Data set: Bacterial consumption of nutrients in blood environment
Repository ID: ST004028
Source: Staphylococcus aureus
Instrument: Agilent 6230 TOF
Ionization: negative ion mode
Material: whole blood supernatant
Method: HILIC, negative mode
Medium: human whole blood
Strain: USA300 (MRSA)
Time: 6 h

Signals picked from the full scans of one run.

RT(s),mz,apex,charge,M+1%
117,571.131,1.1e4,-,-
117,632.784,1.1e4,-,-
117,723.320,6.7e3,-,-
117,308.979,6.1e3,-,-
118,378.852,2.1e4,-,-
118,442.088,2.0e4,-,-
118,621.160,1.7e4,-,-
118,314.046,1.6e4,-,-
118,414.091,1.4e4,-,-
118,651.222,1.3e4,-,-
118,378.905,1.1e4,-,-
118,556.793,1.1e4,-,-
118,198.896,9.9e3,-,-
118,62.963,9.3e3,-,-
118,524.178,8.1e3,-,-
118,111.868,7.6e3,-,-
118,652.758,7.6e3,-,-
118,572.789,7.1e3,-,-
118,389.074,7.1e3,-,-
119,416.860,3.5e4,-,-
119,690.214,2.8e4,-,-
119,523.185,2.5e4,-,-
119,412.137,2.4e4,-,-
119,396.850,2.1e4,-,-
119,421.142,1.8e4,-,-
119,593.235,1.7e4,-,-
119,192.950,1.6e4,-,-
119,505.235,1.6e4,1,36
119,544.265,1.5e4,-,-
119,298.885,1.4e4,-,-
119,434.855,1.2e4,-,-
119,583.199,1.1e4,-,-
119,608.834,1.1e4,-,-
119,482.061,9.4e3,-,-
119,421.010,8.9e3,-,-
119,291.031,8.8e3,-,-
119,368.089,8.1e3,-,-
119,178.839,8.0e3,-,-
119,474.815,7.5e3,-,-
119,509.059,7.5e3,-,-
119,574.784,7.4e3,-,-
119,350.967,6.8e3,-,-
119,480.165,6.7e3,-,-
119,908.144,6.2e3,-,-
119,534.804,6.1e3,-,-
119,375.015,6.0e3,-,-
119,810.163,6.0e3,-,-
120,340.054,3.3e4,1,23
120,174.946,2.9e4,-,-
120,274.919,2.6e4,-,-
120,197.893,2.5e4,-,-
120,166.978,2.2e4,-,-
120,316.890,2.0e4,-,-
120,642.244,1.7e4,1,38
120,165.024,1.5e4,-,-
120,182.030,1.4e4,-,-
120,582.180,1.4e4,-,-
120,325.011,1.4e4,-,-
120,178.884,1.3e4,-,-
120,180.032,1.3e4,-,-
120,384.081,1.3e4,-,-
120,394.850,1.3e4,-,-
120,451.948,1.2e4,-,-
120,707.320,1.2e4,-,-
120,179.054,1.2e4,-,-
120,335.879,1.2e4,-,-
120,398.116,1.2e4,-,-
120,465.185,1.1e4,-,-
120,88.987,1.1e4,-,-
120,691.270,1.0e4,-,-
120,309.162,9.9e3,-,-
120,435.165,9.8e3,-,-
120,380.851,9.6e3,-,-
120,255.912,9.4e3,-,-
120,531.916,9.3e3,-,-
120,458.824,9.3e3,-,-
120,236.093,8.7e3,-,-
120,809.080,8.6e3,-,-
120,751.353,8.5e3,-,-
120,421.015,8.4e3,-,-
120,103.003,8.2e3,-,-
120,463.226,7.9e3,-,-
120,300.884,7.8e3,-,-
120,160.968,7.6e3,-,-
120,536.012,7.6e3,-,-
120,711.104,7.1e3,-,-
120,330.947,7.0e3,-,-
120,117.017,6.6e3,-,-
120,178.934,6.5e3,-,-
120,322.035,6.4e3,-,-
120,283.132,6.3e3,-,-
120,528.239,6.3e3,-,-
120,685.251,6.0e3,-,-
121,266.967,3.4e4,-,-
121,288.999,2.6e4,-,-
121,475.232,2.4e4,-,-
121,187.009,2.3e4,-,-
121,489.132,1.9e4,-,-
121,489.243,1.7e4,-,-
121,461.211,1.4e4,-,-
121,485.143,1.2e4,-,-
121,477.228,1.2e4,-,-
121,367.102,1.2e4,-,-
121,288.000,1.2e4,-,-
121,620.258,1.1e4,-,-
121,655.250,9.9e3,-,-
121,517.185,9.2e3,-,-
121,186.962,8.5e3,-,-
121,379.092,8.4e3,-,-
121,475.108,8.2e3,-,-
121,622.255,8.2e3,-,-
121,497.166,7.9e3,-,-
121,80.916,7.7e3,-,-
121,567.097,7.7e3,-,-
121,175.020,7.4e3,-,-
121,147.027,6.9e3,-,-
121,499.141,6.5e3,-,-
121,513.930,6.4e3,-,-
121,166.017,6.3e3,-,-
121,457.115,6.1e3,-,-
122,483.125,3.0e4,1,24
122,171.005,2.1e4,-,-
122,268.986,1.9e4,-,-
122,479.171,1.8e4,-,-
122,246.989,1.7e4,-,-
122,515.173,1.4e4,-,-
122,371.986,1.3e4,-,-
122,581.109,8.9e3,-,-
122,373.982,8.3e3,-,-
122,252.919,8.3e3,-,-
122,400.077,8.3e3,-,-
123,508.202,2.1e4,-,-
123,111.003,1.8e4,-,-
123,707.894,8.6e3,-,-
123,549.235,7.7e3,-,-
123,406.069,7.0e3,-,-
124,536.229,1.0e4,-,-
124,625.890,9.4e3,-,-
124,612.291,7.7e3,-,-
124,747.241,7.4e3,-,-
124,364.038,6.3e3,-,-
125,568.263,1.6e4,-,-
125,1117.026,1.1e4,-,-
125,827.852,1.0e4,-,-
125,688.076,8.9e3,-,-
125,366.027,8.6e3,-,-
125,491.958,7.4e3,-,-
125,490.958,7.4e3,-,-
126,708.975,1.7e4,-,-
126,590.097,1.5e4,-,-
126,527.913,1.2e4,-,-
126,806.971,8.0e3,-,-
126,598.275,7.6e3,-,-
126,710.052,6.4e3,-,-
126,415.056,6.0e3,-,-
127,254.982,1.9e4,-,-
127,610.996,1.9e4,-,-
127,256.090,9.8e3,-,-
127,513.017,9.8e3,-,-
127,279.041,7.4e3,-,-
127,513.937,7.4e3,-,-
127,392.979,6.8e3,-,-
127,828.932,6.2e3,-,-
127,734.222,6.2e3,-,-
128,522.219,1.5e4,-,-
128,669.985,1.4e4,-,-
128,453.052,1.3e4,-,-
128,572.007,8.1e3,-,-
128,492.043,7.4e3,-,-
129,413.963,2.5e4,-,-
129,631.898,9.4e3,-,-
129,315.994,8.0e3,-,-
129,204.979,6.9e3,-,-
130,233.947,2.5e4,-,-
130,479.156,1.9e4,-,-
130,729.874,1.6e4,-,-
130,336.887,1.1e4,-,-
130,611.890,1.1e4,-,-
130,256.915,9.7e3,-,-
130,792.307,8.6e3,-,-
130,766.275,7.3e3,-,-
131,749.350,3.0e4,1,42
131,693.253,2.9e4,1,36
131,479.162,1.9e4,-,-
131,707.307,1.7e4,1,41
131,521.198,1.7e4,-,-
131,514.839,1.4e4,-,-
131,691.280,9.7e3,-,-
131,509.085,8.3e3,-,-
131,279.035,6.5e3,-,-
131,744.766,6.2e3,-,-
132,630.816,2.8e4,-,-
132,507.120,2.3e4,-,-
132,110.984,2.0e4,-,-
132,728.793,1.7e4,-,-
132,690.214,1.6e4,-,-
132,765.210,1.6e4,-,-
132,523.178,1.3e4,1,46
132,278.011,1.3e4,-,-
132,508.197,1.3e4,-,-
